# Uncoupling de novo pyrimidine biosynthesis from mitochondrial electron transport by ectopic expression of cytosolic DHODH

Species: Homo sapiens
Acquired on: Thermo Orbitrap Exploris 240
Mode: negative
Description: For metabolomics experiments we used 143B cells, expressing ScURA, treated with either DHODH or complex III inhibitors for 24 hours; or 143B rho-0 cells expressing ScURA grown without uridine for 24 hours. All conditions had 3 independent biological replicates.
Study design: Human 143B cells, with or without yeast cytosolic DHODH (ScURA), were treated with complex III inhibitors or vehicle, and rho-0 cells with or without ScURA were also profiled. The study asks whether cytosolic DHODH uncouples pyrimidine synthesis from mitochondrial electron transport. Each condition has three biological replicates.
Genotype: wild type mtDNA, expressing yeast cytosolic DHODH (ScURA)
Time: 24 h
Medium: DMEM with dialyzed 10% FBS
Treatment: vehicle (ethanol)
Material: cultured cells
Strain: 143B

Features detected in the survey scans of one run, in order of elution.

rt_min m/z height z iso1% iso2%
8.71 534.804 3.3e5 - - -
8.73 610.800 1.3e6 - - -
8.73 281.249 2.2e5 - - -
8.78 840.310 7.7e5 - - -
8.78 61.000 5.8e5 - - -
8.78 226.864 5.7e5 - - -
8.79 197.895 4.3e5 - - -
8.79 308.057 3.3e5 - - -
8.81 334.880 8.7e5 - - -
8.81 513.822 3.9e5 - - -
8.82 791.321 1.1e6 - - -
8.82 782.808 1.0e6 - - -
8.82 176.941 9.9e5 - - -
8.82 194.954 5.5e5 - - -
8.82 129.056 4.8e5 - - -
8.82 241.217 3.3e5 - - -
8.84 156.946 4.1e5 - - -
8.84 68.996 2.2e5 - - -
8.86 174.947 5.1e5 - - -
8.86 255.238 3.1e5 - - -
8.86 446.819 2.9e5 - - -
8.87 226.862 1.0e6 - - -
8.87 880.784 4.1e5 - - -
8.87 73.231 3.0e5 - - -
8.87 370.910 3.0e5 - - -
8.89 132.946 1.4e6 - - -
8.89 176.941 1.0e6 - - -
8.89 333.059 9.4e5 - - -
8.89 216.928 7.8e5 - - -
8.89 182.964 6.1e5 - - -
8.89 134.943 5.8e5 - - -
8.89 742.333 4.7e5 - - -
8.90 112.986 1.4e6 - - -
8.90 194.951 1.3e6 - - -
8.90 254.913 8.9e5 - - -
8.90 570.910 3.9e5 - - -
8.90 72.993 2.8e5 - - -
8.92 272.934 6.7e5 - - -
8.93 374.956 5.9e5 - - -
8.95 128.035 1.3e6 - - -
8.95 221.060 4.8e5 - - -
8.95 472.933 4.3e5 - - -
8.95 88.004 3.8e5 - - -
8.95 80.965 3.3e5 - - -
8.97 71.014 6.8e5 - - -
8.97 230.991 6.1e5 - - -
8.97 376.952 3.1e5 - - -
8.98 480.982 3.5e5 - - -
8.98 157.087 3.4e5 - - -
9.00 276.980 6.8e5 - - -
9.00 237.134 2.1e5 - - -
9.01 163.062 3.2e5 - - -
9.01 232.990 2.9e5 - - -
9.01 68.996 2.8e5 - - -
9.01 60.983 2.4e5 - - -
9.03 281.249 3.2e5 - - -
9.03 143.071 2.5e5 - - -
9.03 285.271 1.5e5 - - -
9.04 297.244 3.6e5 - - -
9.04 706.813 3.2e5 - - -
9.04 278.975 3.1e5 - - -
9.04 513.822 1.6e5 - - -
9.04 269.248 1.5e5 - - -
9.06 189.052 3.5e5 - - -
9.06 534.804 3.3e5 - - -
9.08 608.836 5.5e5 - - -
9.08 454.976 2.7e5 - - -
9.08 532.841 1.9e5 - - -
9.08 165.041 1.7e5 - - -
9.09 610.800 1.1e6 - - -
9.09 510.859 8.9e5 - - -
9.11 314.905 1.5e6 - - -
9.11 213.150 1.7e5 - - -
9.11 281.160 1.7e5 - - -
9.12 387.009 1.3e6 - - -
9.12 168.991 5.8e5 - - -
9.14 226.864 4.9e5 - - -
9.14 199.969 4.1e5 - - -
9.14 370.910 2.7e5 - - -
9.15 157.123 2.4e5 - - -
9.15 184.961 2.2e5 - - -
9.17 182.997 7.1e5 - - -
9.17 152.986 5.5e5 - - -
9.18 663.024 2.5e5 - - -
9.20 685.007 1.7e5 - - -
9.20 89.043 1.6e5 - - -
9.21 62.783 7.1e5 - - -
9.23 60.999 6.1e5 - - -
9.23 282.020 5.2e5 2 29 -
9.23 257.240 2.9e5 - - -
9.23 281.979 2.2e5 - - -
9.23 665.214 2.0e5 - - -
9.23 171.066 1.4e5 - - -
9.25 184.002 7.9e5 - - -
9.25 213.007 5.3e5 - - -
9.25 561.908 4.4e5 - - -
9.25 280.450 2.0e5 - - -
9.25 199.000 1.7e5 - - -
9.26 701.942 6.5e5 - - -
9.26 90.971 2.6e5 - - -
9.26 545.968 1.8e5 - - -
9.26 126.498 1.4e5 - - -
9.28 625.948 9.7e5 - - -
9.28 625.934 4.8e5 - - -
9.28 84.009 3.2e5 - - -
9.28 723.910 3.2e5 - - -
9.28 516.973 2.9e5 - - -
9.28 681.952 2.3e5 - - -
9.29 263.475 1.4e6 2 24 -
9.29 562.906 3.8e5 - - -
9.29 264.474 2.2e5 - - -
9.29 61.004 1.8e5 - - -
9.29 193.035 1.3e5 - - -
9.31 500.971 5.7e5 - - -
9.31 61.000 5.5e5 - - -
9.31 543.935 2.4e5 - - -
9.32 80.965 4.7e5 - - -
9.32 527.970 4.6e5 - - -
9.32 194.944 1.7e5 - - -
9.34 723.925 3.8e5 - - -
9.34 129.056 3.3e5 - - -
9.36 742.068 2.5e5 - - -
9.36 270.216 1.6e5 - - -
9.37 85.030 2.2e5 - - -
9.39 362.050 2.0e5 - - -
9.40 766.018 2.7e5 - - -
9.42 454.976 6.5e5 - - -
9.42 205.160 1.5e5 - - -
9.43 314.905 9.3e5 - - -
9.43 216.928 7.6e5 - - -
9.43 100.986 2.3e5 - - -
9.43 510.859 2.2e5 - - -
9.43 170.997 1.9e5 - - -
9.45 166.994 1.1e5 - - -
9.46 519.052 1.4e6 1 20 -
9.46 434.986 4.5e5 - - -
9.46 476.958 4.1e5 - - -
9.46 275.089 3.8e5 - - -
9.46 60.975 1.6e5 - - -
9.48 60.986 5.2e5 - - -
9.48 378.981 4.3e5 - - -
9.48 574.935 3.9e5 - - -
9.48 440.132 3.0e5 - - -
9.48 358.947 2.1e5 - - -
9.48 61.999 1.8e5 - - -
9.48 596.917 1.7e5 - - -
9.48 185.155 1.7e5 - - -
9.50 563.113 4.8e5 - - -
9.50 285.073 4.8e5 - - -
9.50 118.051 1.7e5 - - -
9.51 303.083 1.5e6 - - -
9.51 118.999 2.0e5 - - -
9.51 134.047 1.8e5 - - -
9.53 380.015 4.0e5 - - -
9.53 401.050 3.7e5 - - -
9.53 131.035 1.7e5 - - -
9.54 392.892 2.6e5 - - -
9.54 149.009 2.5e5 - - -
9.54 213.150 1.5e5 - - -
9.56 184.986 8.6e5 - - -
9.56 199.000 1.5e5 - - -
9.59 402.010 6.9e5 - - -
9.59 226.864 4.1e5 - - -
9.59 210.992 2.6e5 - - -
9.60 103.999 2.3e5 - - -
9.60 134.047 1.6e5 - - -
9.60 158.944 1.5e5 - - -
9.62 168.981 6.8e5 - - -
9.62 174.947 2.0e5 - - -
9.64 336.888 2.8e5 - - -
9.64 90.971 2.2e5 - - -
9.65 197.895 1.1e6 - - -
9.65 412.882 7.8e5 - - -
9.65 116.929 5.2e5 - - -
9.65 237.125 5.1e5 - - -
9.65 194.906 4.0e5 - - -
9.65 434.864 3.3e5 - - -
9.65 274.872 3.0e5 - - -
9.65 198.918 2.8e5 - - -
9.65 185.118 2.5e5 - - -
9.65 184.961 2.3e5 - - -
9.67 371.538 3.0e5 - - -
9.67 238.910 2.5e5 - - -
9.67 68.996 2.2e5 - - -
9.67 289.068 1.4e5 - - -
9.68 667.064 7.8e5 1 24 38
9.68 611.145 7.2e5 - - -
9.68 308.058 1.6e5 - - -
9.70 194.937 4.2e5 - - -
9.70 241.217 2.8e5 - - -
9.71 191.020 9.4e5 - - -
9.71 744.084 3.7e5 - - -
9.71 118.951 3.1e5 - - -
9.71 87.045 2.2e5 - - -
9.73 465.982 3.3e5 - - -
9.73 82.030 2.4e5 - - -
9.73 239.140 2.4e5 - - -
9.75 275.089 3.0e5 - - -
9.75 269.249 2.2e5 - - -
9.76 260.892 1.7e5 - - -
